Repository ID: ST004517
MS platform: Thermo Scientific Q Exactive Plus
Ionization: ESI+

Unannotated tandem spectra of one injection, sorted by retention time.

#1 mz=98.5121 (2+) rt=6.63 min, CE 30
81.070:999 67.851:552 87.004:381 79.055:317 113.964:268 55.055:227 131.975:215 57.935:178 72.938:161 70.066:159 98.512:114 96.009:114 115.964:82 116.972:77 90.948:74 53.039:70 56.050:69 70.801:69

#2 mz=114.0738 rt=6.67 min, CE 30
68.736:999 97.426:572 102.247:332 75.774:304 100.452:301 63.113:288 63.431:283 72.949:267

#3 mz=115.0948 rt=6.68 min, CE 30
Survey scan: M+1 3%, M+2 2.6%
70.328:999 61.859:940 89.043:866 101.749:799

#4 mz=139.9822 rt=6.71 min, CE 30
139.982:999 116.965:664 104.142:427 102.871:346

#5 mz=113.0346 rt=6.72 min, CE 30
63.672:999 55.275:873 56.375:777

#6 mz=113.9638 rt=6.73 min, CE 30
68.168:999 97.422:420 97.427:248 88.125:237 80.134:222 63.893:189 61.502:178 74.528:177 94.776:175 52.351:167

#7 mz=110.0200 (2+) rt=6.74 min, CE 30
105.853:999 134.064:998 150.638:928 149.444:846 130.869:841

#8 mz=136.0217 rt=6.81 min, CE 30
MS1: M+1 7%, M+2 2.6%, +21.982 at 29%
136.021:999 97.424:593 89.588:579 83.641:453

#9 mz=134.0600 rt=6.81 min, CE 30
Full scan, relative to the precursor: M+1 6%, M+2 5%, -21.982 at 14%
70.007:999 101.742:599 97.694:597 97.427:549 51.613:535 52.387:510 69.677:502 57.129:494 100.264:488 93.980:475 53.722:465

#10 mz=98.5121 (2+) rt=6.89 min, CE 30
81.070:999 87.004:364 113.964:244 79.054:239 131.974:196 70.066:161 55.055:150 57.935:149 97.010:130 72.938:127 90.948:116 88.004:102 70.016:86 96.009:80 70.020:72 57.034:63 115.964:60 154.647:59

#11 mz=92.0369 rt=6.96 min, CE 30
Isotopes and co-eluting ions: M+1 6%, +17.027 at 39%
89.002:999 52.019:373 88.079:276

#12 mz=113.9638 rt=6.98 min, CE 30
68.659:999 97.423:759 68.656:577 72.147:430 50.209:330

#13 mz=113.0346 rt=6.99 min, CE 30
70.598:999 54.663:880 88.429:856 51.893:793

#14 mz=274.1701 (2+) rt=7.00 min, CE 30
89.060:999 133.086:426 73.029:274 67.811:234 80.055:186 102.068:134 97.425:119 58.042:91 177.112:75 124.081:63 87.044:49 90.063:43 457.935:41 86.097:36 173.000:32 260.026:29 151.277:27 111.005:27

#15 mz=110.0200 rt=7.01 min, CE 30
68.241:999 97.426:751 68.245:586 56.387:254

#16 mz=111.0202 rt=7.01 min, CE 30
67.782:999 97.424:515 91.137:110 56.574:100 81.702:98

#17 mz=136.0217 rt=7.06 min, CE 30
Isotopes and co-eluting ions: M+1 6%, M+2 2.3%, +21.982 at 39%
136.022:999 115.020:619 71.031:615 53.319:602 55.555:569

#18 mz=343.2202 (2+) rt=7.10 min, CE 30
87.044:999 89.060:551 133.086:296 86.096:212 177.112:136 131.070:118 221.139:108 73.029:100 102.067:80 325.702:62 70.066:62 80.055:56 257.013:55 199.126:55 459.282:53 113.060:49 175.096:49 185.165:46

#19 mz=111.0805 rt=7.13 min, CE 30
67.959:999 97.426:856 67.955:767 70.151:246 66.203:239 52.612:233 53.335:222

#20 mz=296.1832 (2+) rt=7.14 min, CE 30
89.060:999 133.086:431 73.029:222 80.055:149 177.112:134 102.067:130 87.044:82 68.524:54 90.063:52 58.042:51 124.081:41 59.050:38 155.099:37 164.105:33 68.528:31 97.428:29 107.070:28 73.065:28

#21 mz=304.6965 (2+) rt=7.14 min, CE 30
89.060:999 133.086:554 177.113:198 102.068:153 80.055:130 73.029:108 155.099:86 87.044:74 221.139:58 199.126:57 415.252:48 181.105:47 124.081:47 164.070:44 130.050:42 459.285:40 146.094:39 58.042:39

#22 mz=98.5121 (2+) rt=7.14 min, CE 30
81.070:999 87.004:525 113.964:259 68.482:195 70.066:184 79.055:184 57.935:167 55.055:164 131.974:157 72.938:111 53.039:104 97.010:101 71.050:84 115.964:80 56.050:72 96.009:69 88.004:68 57.034:65

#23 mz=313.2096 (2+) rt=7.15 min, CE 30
120.081:999 89.060:619 133.086:413 177.112:168 296.183:138 67.784:134 80.055:108 73.029:99 166.086:94 97.424:72 102.068:71 221.138:61 199.125:61 155.099:55 124.081:52 415.254:50 459.280:49 296.684:41

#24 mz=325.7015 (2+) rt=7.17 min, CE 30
87.044:999 89.060:746 133.086:501 73.029:362 98.984:278 59.050:272 101.060:176 177.112:105 131.070:70 145.050:67 174.992:63 88.047:58 117.091:57 80.055:57 113.060:48 151.096:44 73.065:43 209.137:42

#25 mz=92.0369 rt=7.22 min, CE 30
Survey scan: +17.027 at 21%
89.002:999 59.931:268 52.019:257

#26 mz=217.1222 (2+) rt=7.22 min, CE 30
85.029:999 86.990:617 312.217:496 58.996:492 162.112:437 105.000:318 87.044:199 67.761:188 81.070:185 109.065:181 60.081:163 270.169:152 97.426:120 69.070:104 109.101:100 244.154:93 258.170:86 57.070:81

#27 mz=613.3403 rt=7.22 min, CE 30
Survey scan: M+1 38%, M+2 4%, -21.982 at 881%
613.341:999 68.149:49 68.145:18 70.066:5

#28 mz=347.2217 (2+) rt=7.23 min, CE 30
347.224:999 67.764:591 311.200:552 329.211:492 87.044:434 187.112:358 97.426:351 89.060:329 293.191:226 125.096:199 159.116:146 133.086:140 173.096:136 171.080:130 131.085:122 145.101:115 283.208:114 135.117:104

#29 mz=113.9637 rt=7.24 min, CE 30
69.771:999 97.426:862 52.048:588 53.212:575 54.907:553 63.378:544

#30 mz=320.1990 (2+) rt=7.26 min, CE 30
89.060:999 133.086:443 87.044:380 103.039:352 67.968:322 303.172:194 97.424:184 177.112:169 131.070:163 80.055:107 73.029:99 59.050:90 206.115:77 103.075:75 109.057:70 129.054:70 102.068:70 207.122:69

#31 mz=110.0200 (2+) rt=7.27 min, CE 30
69.147:999 97.423:739 69.150:630 203.078:615 95.679:589 57.035:560 210.334:551 87.968:531

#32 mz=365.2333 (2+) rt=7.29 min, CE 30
87.044:999 89.060:606 133.086:364 347.714:161 177.112:142 73.029:104 131.070:75 348.217:71 221.138:66 250.657:58 80.055:56 199.125:54 68.492:52 88.047:50 59.050:49 97.424:48 296.183:45 113.060:41

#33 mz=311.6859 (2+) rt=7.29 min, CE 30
89.060:999 133.086:576 87.044:458 103.039:384 73.029:278 177.112:188 59.050:153 85.029:119 131.070:103 102.068:84 80.055:75 68.869:74 184.102:61 103.076:60 124.081:59 235.119:55 109.057:53 191.091:52

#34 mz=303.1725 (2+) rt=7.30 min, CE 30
89.060:999 180.102:779 133.086:496 87.044:489 103.039:394 73.029:200 68.380:144 109.057:136 177.113:127 124.076:123 59.050:105 131.071:103 80.055:97 97.426:81 102.068:76 191.092:72 129.055:67 103.076:66

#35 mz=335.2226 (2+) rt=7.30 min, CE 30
89.060:999 133.086:532 318.197:309 177.112:225 221.138:176 73.029:164 80.055:127 199.125:125 97.423:89 155.099:89 102.067:89 87.044:85 318.698:75 124.081:75 459.280:56 503.309:48 164.105:46 243.152:45

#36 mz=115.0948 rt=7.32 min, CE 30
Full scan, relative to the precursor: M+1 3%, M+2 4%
68.512:999 97.424:838 83.276:336 112.545:334 68.396:313 63.078:303 86.457:280 73.528:256

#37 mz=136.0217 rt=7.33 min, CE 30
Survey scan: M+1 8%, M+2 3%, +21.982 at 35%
67.903:999 97.427:375 136.022:220 134.269:137 62.286:128 128.605:128 62.299:105 87.699:105 80.342:105 77.268:102

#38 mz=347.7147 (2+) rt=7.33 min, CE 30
87.044:999 89.060:600 133.086:289 177.112:112 73.029:101 131.070:94 113.060:53 102.068:37 221.138:35 80.055:34 199.126:34 59.050:31 90.063:30 219.122:27 175.096:27 73.065:24 155.099:24 70.605:23

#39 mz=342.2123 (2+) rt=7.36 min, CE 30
89.060:999 59.050:851 133.086:589 103.039:491 325.222:442 87.044:420 103.075:371 316.181:325 117.091:313 73.029:264 221.139:253 177.112:207 151.096:158 199.125:109 86.096:105 191.128:104 131.070:101 316.680:96

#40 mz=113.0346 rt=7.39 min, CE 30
69.988:999 50.786:827 77.649:792

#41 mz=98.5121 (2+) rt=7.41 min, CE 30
81.070:999 87.004:438 113.963:352 131.974:262 79.055:248 72.938:205 55.055:188 57.935:165 70.066:161 70.018:132 71.050:120 56.943:108 90.948:107 88.004:87 97.010:77 79.712:74 116.995:69 81.717:66

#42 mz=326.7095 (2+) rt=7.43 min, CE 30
89.060:999 133.086:554 177.112:253 73.029:178 80.055:141 102.067:122 199.125:94 155.099:94 221.138:94 87.044:80 124.081:70 318.196:58 58.042:55 459.280:43 164.104:39 90.063:38 98.984:36 503.306:32

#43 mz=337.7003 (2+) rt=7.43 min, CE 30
89.060:999 133.086:402 525.288:390 481.261:348 87.044:264 68.467:237 437.235:233 188.103:204 177.112:184 569.313:177 329.188:160 210.116:138 144.077:126 526.292:114 97.423:112 657.360:104 166.089:98 59.050:87

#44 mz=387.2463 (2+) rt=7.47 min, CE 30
87.044:999 89.060:628 133.086:351 369.728:233 73.029:106 177.113:96 221.139:92 228.644:67 131.070:60 80.055:54 361.211:44 199.125:44 243.151:42 272.670:42 562.339:42 102.068:41 318.198:41 113.060:40

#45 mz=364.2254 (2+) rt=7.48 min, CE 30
89.060:999 87.044:763 103.039:727 133.086:472 338.194:227 73.029:224 80.055:216 177.112:205 59.050:184 131.070:170 221.137:167 347.199:165 103.075:135 199.125:120 102.068:106 147.065:83 442.651:77 243.152:76

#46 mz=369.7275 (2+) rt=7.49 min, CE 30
87.044:999 89.060:626 133.086:309 73.029:272 177.112:118 131.070:95 80.055:75 59.050:68 101.060:66 221.138:55 199.126:48 325.150:47 73.065:44 88.048:40 113.060:39 124.081:32 175.096:27 90.063:26

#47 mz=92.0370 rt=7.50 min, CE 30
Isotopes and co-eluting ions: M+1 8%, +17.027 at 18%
89.002:999 59.931:385 52.019:315 59.936:206

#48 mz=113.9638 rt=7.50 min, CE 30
69.773:999 82.953:664 107.694:642 97.423:580 88.708:570 98.418:555 79.821:502

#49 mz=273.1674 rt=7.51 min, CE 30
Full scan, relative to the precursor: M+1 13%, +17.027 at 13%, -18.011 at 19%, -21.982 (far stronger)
273.167:999 114.091:37 84.081:29 132.102:21 72.081:20 86.096:20 89.060:19 249.904:18 248.825:16

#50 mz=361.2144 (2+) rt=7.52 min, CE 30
87.044:999 89.060:609 133.086:365 73.029:192 177.112:177 80.055:127 155.099:78 131.070:68 164.104:57 199.124:57 102.067:54 58.042:53 124.081:52 70.603:49 73.065:46 146.094:46 70.607:44 82.017:43

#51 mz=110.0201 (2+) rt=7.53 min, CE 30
68.173:999 68.170:643 97.428:465 97.423:428 80.411:290 56.479:269 163.120:263 139.726:260 95.433:255 136.950:251 125.195:225 104.547:221 67.948:219 56.268:219

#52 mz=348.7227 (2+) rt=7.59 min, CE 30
89.060:999 133.086:557 177.112:253 73.029:185 80.055:139 102.067:120 199.125:107 221.138:105 340.209:85 87.044:79 155.099:72 124.081:61 58.042:46 243.152:38 503.307:36 459.279:36 90.063:35 164.104:31

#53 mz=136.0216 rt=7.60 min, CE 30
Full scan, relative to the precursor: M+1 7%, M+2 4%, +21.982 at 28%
136.022:999 70.600:383 97.424:357 59.593:312 51.333:308 94.949:289

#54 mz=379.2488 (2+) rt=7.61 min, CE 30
89.060:999 133.086:527 362.221:245 177.112:220 87.044:171 235.097:135 102.068:120 221.139:108 73.029:108 175.075:107 149.060:102 340.210:96 155.099:95 362.724:94 97.425:93 80.055:89 68.366:80 340.711:69

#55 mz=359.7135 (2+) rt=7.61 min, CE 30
89.060:999 133.086:445 525.288:308 569.314:291 481.263:199 177.113:150 210.117:137 351.202:134 188.103:129 166.090:95 144.077:94 342.217:94 87.044:86 67.016:78 613.343:78 570.319:73 232.130:60 437.236:59

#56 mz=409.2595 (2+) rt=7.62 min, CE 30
87.044:999 89.060:641 133.086:353 391.741:135 73.029:111 177.112:105 131.071:90 392.244:87 80.055:80 113.060:63 221.139:61 124.081:57 250.657:54 228.645:53 175.096:51 243.151:51 102.068:48 199.125:40

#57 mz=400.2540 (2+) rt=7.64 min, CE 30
87.044:999 89.060:276 73.029:198 383.227:180 133.086:137 101.059:90 131.070:55 177.112:54 59.050:53 219.122:52 103.039:50 68.365:49 400.257:45 327.201:38 355.196:33 384.234:25 97.424:23 191.091:21

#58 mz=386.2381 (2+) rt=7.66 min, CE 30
89.060:999 59.050:962 369.250:669 87.044:459 133.086:438 103.039:378 195.123:278 177.112:265 117.091:238 73.029:163 103.075:146 360.207:125 253.165:113 386.236:102 80.055:91 221.138:83 199.125:72 175.133:69

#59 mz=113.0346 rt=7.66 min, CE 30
68.170:999 97.424:546 77.484:174 57.276:164 63.096:158 64.983:154

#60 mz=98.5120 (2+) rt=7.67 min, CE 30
81.070:999 87.004:405 79.055:281 113.964:257 131.974:197 72.938:177 57.935:158 70.066:123 55.055:120 68.987:112 96.009:105 90.948:91 115.964:87 116.995:75 88.004:74 98.512:67 93.005:64 53.039:62

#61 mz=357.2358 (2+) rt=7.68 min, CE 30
89.060:999 133.086:598 340.209:452 177.112:285 199.125:146 221.138:143 73.029:143 80.055:140 340.711:134 102.067:115 87.044:100 243.153:83 124.081:67 503.304:60 103.039:58 459.281:47 90.063:45 155.099:44

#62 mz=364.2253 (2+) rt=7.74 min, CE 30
89.060:999 103.039:874 133.086:600 87.044:388 177.112:256 59.050:254 103.075:230 221.138:220 73.029:211 80.055:190 347.199:183 243.151:179 199.125:170 102.067:151 124.081:88 155.099:77 131.070:77 355.712:71

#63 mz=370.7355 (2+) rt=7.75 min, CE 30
89.060:999 133.086:557 177.112:266 73.029:182 221.138:145 80.055:134 362.222:120 199.125:119 102.067:119 87.044:115 155.099:72 124.081:65 243.151:50 58.042:43 362.724:42 547.332:31 503.306:31 90.063:30

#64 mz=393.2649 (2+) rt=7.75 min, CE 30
89.060:999 133.086:472 87.044:429 103.039:276 177.112:214 68.219:145 740.463:129 723.438:101 221.139:88 131.070:83 73.029:83 97.425:79 150.027:78 80.055:67 149.023:66 59.050:60 180.102:56 73.065:50

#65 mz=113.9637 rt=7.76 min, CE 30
70.206:999 67.512:658 70.760:616

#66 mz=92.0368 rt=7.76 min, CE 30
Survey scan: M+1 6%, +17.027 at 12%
89.002:999 52.019:278 88.059:263

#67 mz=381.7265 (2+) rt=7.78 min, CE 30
89.060:999 133.086:404 569.315:306 373.213:287 613.341:211 525.286:195 188.103:159 177.112:141 232.129:135 87.044:123 373.714:113 210.117:103 166.090:95 182.081:92 144.077:77 90.063:71 481.264:70 73.029:59

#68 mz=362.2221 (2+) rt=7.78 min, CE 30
89.060:999 133.086:548 73.029:260 177.112:245 80.055:170 102.067:142 155.099:90 87.044:89 199.125:88 124.081:81 58.042:74 221.139:69 146.094:40 164.104:35 90.063:31 73.065:26 134.089:26 107.070:25

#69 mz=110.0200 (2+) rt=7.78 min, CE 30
68.279:999 97.428:389 97.422:327 204.656:187 55.441:175 72.964:172 72.800:161

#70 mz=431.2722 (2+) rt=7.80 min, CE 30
87.044:999 89.060:752 133.086:476 413.753:200 177.112:147 73.029:144 68.216:98 131.070:84 80.055:81 228.644:78 221.138:71 250.657:63 414.255:61 199.125:52 102.068:49 272.670:48 97.427:47 73.065:39

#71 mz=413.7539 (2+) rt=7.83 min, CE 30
87.044:999 89.060:641 133.086:375 73.029:237 177.112:117 59.050:100 131.070:90 68.171:73 221.138:53 97.424:51 80.055:47 239.148:46 101.060:44 103.039:42 175.096:42 113.060:40 117.091:38 107.071:32

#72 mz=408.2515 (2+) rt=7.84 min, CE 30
89.060:999 87.044:739 103.039:592 133.086:500 177.112:221 73.029:171 68.241:164 382.222:158 391.227:147 59.050:130 221.139:114 131.070:97 124.080:91 102.067:90 390.734:69 175.097:67 97.427:67 391.734:66

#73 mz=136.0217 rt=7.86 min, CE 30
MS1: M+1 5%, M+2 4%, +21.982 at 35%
68.167:999 136.022:716 68.163:437 97.421:436 97.428:330 94.287:231 98.980:224 50.859:195

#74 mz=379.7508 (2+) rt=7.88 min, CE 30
89.060:999 133.086:507 362.223:396 180.102:238 177.112:220 303.171:204 362.724:169 221.139:146 73.029:145 80.055:134 87.044:115 102.067:112 199.125:74 243.151:58 155.099:46 134.089:45 363.227:44 90.063:40
